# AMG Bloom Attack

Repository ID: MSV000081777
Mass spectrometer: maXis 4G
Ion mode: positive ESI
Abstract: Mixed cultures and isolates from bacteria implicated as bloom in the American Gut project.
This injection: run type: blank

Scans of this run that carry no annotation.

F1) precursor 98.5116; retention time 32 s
76.932 3
86.004 7
87.004 100
88.025 20
90.947 7
95.013 3
96.010 48

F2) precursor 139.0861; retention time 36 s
88.952 8
107.062 10
108.063 7
109.074 23
113.037 8
121.029 23
121.078 11
122.082 21
139.088 100

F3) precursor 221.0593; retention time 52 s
97.991 6
108.069 2
119.044 7
135.094 4
180.997 9
185.085 12
186.089 35
187.052 5
187.094 4
194.941 3
195.021 5
221.063 100

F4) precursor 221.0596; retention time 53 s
107.050 6
108.068 10
148.985 5
152.925 5
159.076 5
170.070 4
170.962 4
185.079 9
186.066 4
186.090 59
186.122 9
188.078 4
201.008 4
206.031 4
217.079 4
221.061 100

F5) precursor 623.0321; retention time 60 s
229.924 20
243.942 32
245.940 69
246.919 21
247.934 39
267.945 20
285.952 18
287.950 25
289.942 27
290.930 19
331.954 21
413.978 22
455.983 25
475.993 28
477.993 35
540.008 34
558.021 19
623.034 100

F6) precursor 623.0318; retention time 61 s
212.918 25
243.941 30
244.928 19
245.937 70
246.919 22
247.934 25
265.946 18
267.944 19
269.942 19
287.946 17
331.975 16
351.963 20
393.970 35
413.976 22
475.994 17
477.992 27
540.006 49
623.030 100

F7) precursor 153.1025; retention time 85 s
82.064 13
99.040 7
108.946 8
109.085 8
122.023 12
123.094 29
131.027 12
135.094 19
140.987 12
148.153 12
153.105 100

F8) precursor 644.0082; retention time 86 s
183.006 9
211.144 7
240.909 10
308.143 9
325.059 7
355.126 9
356.930 7
385.019 7
390.012 8
427.155 8
436.004 10
448.760 7
460.505 7
468.541 12
477.905 8
502.522 7
511.188 7
644.010 100

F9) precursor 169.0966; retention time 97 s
86.060 7
95.049 12
99.091 10
123.092 12
126.992 12
130.006 15
130.048 5
139.987 9
140.127 11
143.995 8
163.939 10
169.096 100

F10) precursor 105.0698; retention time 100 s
79.054 12
103.052 11
105.072 100

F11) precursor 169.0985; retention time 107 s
84.044 8
86.061 11
91.056 8
102.968 11
113.110 19
115.050 11
125.060 11
126.972 9
140.123 15
151.122 11
154.065 10
163.068 19
165.984 6
169.099 100

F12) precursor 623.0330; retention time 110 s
212.918 21
243.941 22
245.936 93
246.925 32
247.929 21
254.927 21
269.934 21
289.943 26
290.932 21
331.953 30
413.989 40
455.987 31
457.981 23
475.991 33
477.997 33
540.004 35
558.015 38
623.032 100

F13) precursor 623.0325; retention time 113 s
212.914 11
227.927 16
243.940 23
244.926 12
245.937 52
246.924 19
247.934 17
267.944 26
274.934 13
288.938 13
290.930 13
331.956 21
393.965 25
413.983 25
476.000 17
540.012 46
558.026 21
623.034 100

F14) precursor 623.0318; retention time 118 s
212.917 35
243.946 44
245.936 83
246.925 32
247.931 31
267.938 21
285.947 21
289.943 28
290.928 21
309.949 34
329.960 22
331.954 32
393.977 35
475.993 25
477.991 38
540.004 39
558.015 33
623.036 100

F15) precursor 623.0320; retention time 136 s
206.969 20
243.944 36
245.937 81
246.922 42
247.932 40
265.946 20
274.929 23
287.950 18
290.927 17
331.953 36
351.956 25
393.973 28
413.976 18
475.999 18
477.994 35
540.008 53
558.020 29
623.039 100

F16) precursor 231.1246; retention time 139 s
84.961 11
93.038 8
123.086 9
158.056 7
158.075 9
162.071 9
172.115 12
181.098 5
186.090 11
187.054 11
198.112 11
203.029 7
203.095 24
205.007 8
207.016 8
207.933 8
212.101 14
231.125 100

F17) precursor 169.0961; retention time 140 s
84.958 11
98.092 9
100.025 11
104.020 14
108.041 11
111.080 11
125.097 17
126.960 11
138.039 11
141.136 13
143.115 9
148.022 16
151.087 18
154.025 10
154.048 12
157.063 9
166.105 9
169.097 100

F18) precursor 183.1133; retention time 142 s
80.996 12
86.060 13
86.098 10
105.071 23
113.963 30
124.952 12
126.969 10
127.128 21
131.979 34
140.960 14
141.956 15
145.950 14
148.985 12
155.120 12
159.970 100
169.060 40
180.056 12
183.115 53

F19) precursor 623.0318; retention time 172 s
212.912 19
227.926 22
243.941 39
245.936 79
246.925 26
247.932 27
265.942 20
269.934 18
285.949 30
391.982 21
393.968 35
413.972 26
455.992 20
475.991 26
477.996 39
540.008 49
558.011 28
623.037 100

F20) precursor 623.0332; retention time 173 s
243.942 48
245.937 80
246.924 33
247.932 39
248.917 31
267.943 22
269.936 34
274.937 28
287.945 43
289.939 33
331.951 27
393.966 47
415.973 31
455.984 29
475.995 37
477.992 28
540.010 46
623.033 100

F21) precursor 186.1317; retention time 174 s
79.023 22
84.957 32
86.099 22
105.064 20
112.113 23
115.937 21
122.002 22
125.032 25
137.002 20
145.103 38
162.081 32
163.117 100
164.117 36
165.136 21
168.100 20
173.077 53
181.132 26
184.086 20

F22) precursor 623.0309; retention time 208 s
125.994 18
243.937 21
245.935 63
246.921 40
267.940 18
285.952 22
287.951 25
288.930 19
289.946 18
290.931 18
331.949 35
351.958 21
393.968 26
475.992 29
477.991 30
540.008 54
558.011 33
623.034 100

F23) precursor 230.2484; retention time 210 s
83.086 25
84.960 43
90.903 38
115.970 32
141.088 31
142.018 29
151.861 16
181.094 100
204.063 41

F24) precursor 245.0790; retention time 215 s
90.906 11
98.062 10
107.088 16
120.082 37
121.084 9
124.098 8
126.076 7
131.053 16
142.945 8
154.072 18
160.098 8
162.106 11
197.130 14
198.025 10
206.995 13
207.139 10
218.137 9
245.077 100

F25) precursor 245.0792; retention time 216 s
84.960 4
106.064 5
107.060 4
120.079 15
121.087 6
126.080 6
148.080 6
151.000 5
154.074 5
161.070 4
174.793 4
181.092 8
195.015 4
205.052 8
210.897 5
223.063 6
234.114 5
245.079 100

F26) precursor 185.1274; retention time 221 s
84.079 14
87.100 15
113.092 16
114.089 17
114.950 13
124.033 15
133.977 14
139.044 17
139.135 15
160.977 14
161.068 33
161.971 24
170.079 16
171.976 13
179.979 15
181.031 14
181.126 14
185.129 100

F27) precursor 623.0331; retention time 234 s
212.917 40
243.939 37
245.936 95
246.911 26
247.928 22
267.943 23
274.935 30
289.942 22
331.955 35
393.973 32
413.974 36
455.997 33
457.981 22
475.988 39
477.988 42
540.011 62
558.017 27
623.031 100

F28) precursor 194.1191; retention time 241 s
121.070 9
124.104 9
135.046 12
137.077 8
141.036 7
145.047 9
149.980 14
156.958 9
166.047 7
167.030 7
167.074 11
169.129 9
169.989 11
177.090 14
181.092 10
182.089 11
184.072 10
194.118 100

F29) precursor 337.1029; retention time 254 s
169.024 8
171.952 7
197.129 8
202.928 7
227.037 11
240.948 8
245.076 7
257.030 7
272.982 7
289.072 7
291.099 11
294.820 8
294.860 9
310.907 9
313.105 12
331.118 26
332.129 8
337.105 100

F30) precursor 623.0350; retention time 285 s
212.916 37
228.913 31
243.942 88
245.936 44
247.936 47
248.922 29
267.939 45
287.947 41
289.944 42
290.013 28
291.945 37
331.965 28
393.971 40
413.979 36
475.993 39
477.988 53
540.006 58
623.034 100

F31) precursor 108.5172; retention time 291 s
86.007 39
87.004 47
96.009 100
105.013 33
106.024 11
106.063 19

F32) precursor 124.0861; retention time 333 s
84.959 11
92.942 8
105.070 7
106.070 29
107.979 5
116.969 8
124.084 100

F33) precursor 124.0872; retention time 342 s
106.073 22
115.944 5
124.089 100

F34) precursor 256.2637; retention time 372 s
77.004 7
97.102 7
102.090 10
115.957 7
126.973 9
141.073 13
149.133 10
169.985 10
173.977 7
174.903 6
194.008 8
195.141 16
228.892 7
231.888 7
231.906 7
238.065 8
246.051 10
256.268 100

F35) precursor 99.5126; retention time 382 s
78.999 17
84.001 15
88.003 16
88.024 13
89.004 31
97.012 100
98.006 16

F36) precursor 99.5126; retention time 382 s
87.006 21
88.004 84
88.024 22
97.007 53
97.097 27
98.008 100

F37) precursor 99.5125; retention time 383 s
86.998 15
88.005 40
89.003 9
97.009 100
98.007 11

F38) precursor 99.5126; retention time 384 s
97.010 100
98.011 14

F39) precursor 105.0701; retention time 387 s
97.009 11
102.048 9
103.056 18
105.072 100

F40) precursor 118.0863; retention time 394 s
76.915 5
94.942 7
103.957 7
104.938 5
115.113 6
118.088 100

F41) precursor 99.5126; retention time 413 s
88.003 13
89.004 17
92.944 8
96.019 10
97.010 100

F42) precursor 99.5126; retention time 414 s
74.945 10
88.003 16
92.944 4
97.010 100

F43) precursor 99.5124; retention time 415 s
93.086 17
97.009 100
97.060 8

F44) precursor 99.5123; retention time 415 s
79.001 8
88.005 8
89.892 3
96.012 8
97.010 100
97.053 5
98.011 9

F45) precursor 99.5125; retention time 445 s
88.003 19
97.009 100
98.007 29

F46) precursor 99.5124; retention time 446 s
88.004 19
89.001 23
97.010 100
98.007 15

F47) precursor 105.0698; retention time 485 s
103.052 13
105.069 100

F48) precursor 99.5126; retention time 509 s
74.939 35
88.003 69
97.009 100

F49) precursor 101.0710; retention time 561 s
98.009 32
101.072 100

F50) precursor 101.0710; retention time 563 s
98.009 25
101.070 100

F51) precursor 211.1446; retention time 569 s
79.049 11
86.083 7
86.095 8
87.101 9
98.058 9
100.056 6
101.069 10
119.062 7
126.048 6
154.072 6
168.071 5
168.136 6
174.032 11
194.118 7
211.146 100

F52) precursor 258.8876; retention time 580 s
90.977 100
114.957 7
115.967 10
153.100 8
200.238 8
212.047 11
213.165 5
216.016 14
238.002 11
241.162 8
257.136 10

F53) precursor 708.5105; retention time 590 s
251.048 7
327.078 18
328.084 5
383.141 10
439.202 22
440.204 7
495.267 44
496.271 13
497.273 2
551.330 12
552.332 4
607.392 28
608.393 11
609.392 2
663.455 100
664.457 42
665.466 9
708.510 9

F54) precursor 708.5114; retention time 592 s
251.048 5
327.078 13
328.081 4
383.141 9
439.204 21
440.204 5
495.267 39
496.267 14
497.271 3
551.329 10
552.329 4
607.393 31
608.398 9
609.396 2
663.455 100
664.458 44
665.461 8
708.510 9

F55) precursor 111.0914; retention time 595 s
106.014 6
111.093 100

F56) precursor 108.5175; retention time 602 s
77.998 6
85.946 6
86.006 6
87.004 36
88.005 47
88.950 7
89.067 3
93.949 7
95.012 5
95.062 4
96.010 53
97.009 81
97.119 5
97.949 6
98.010 25
99.014 7
100.016 8
106.015 100

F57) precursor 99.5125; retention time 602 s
74.937 5
78.998 6
88.004 34
89.002 3
92.946 2
96.008 11
97.010 100
98.008 19

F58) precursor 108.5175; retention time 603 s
77.999 4
86.006 7
87.004 78
88.004 7
95.012 5
96.009 100
97.009 26
98.013 10
99.012 3
105.014 9
106.015 23
107.015 3

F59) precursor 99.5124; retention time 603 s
87.005 10
88.004 27
89.000 3
96.009 14
97.009 100
98.007 12

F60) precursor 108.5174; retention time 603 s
77.999 6
86.007 10
87.005 87
88.005 4
95.012 10
96.009 100
97.009 8
98.016 6
99.946 2
105.015 10
106.015 10
107.013 2
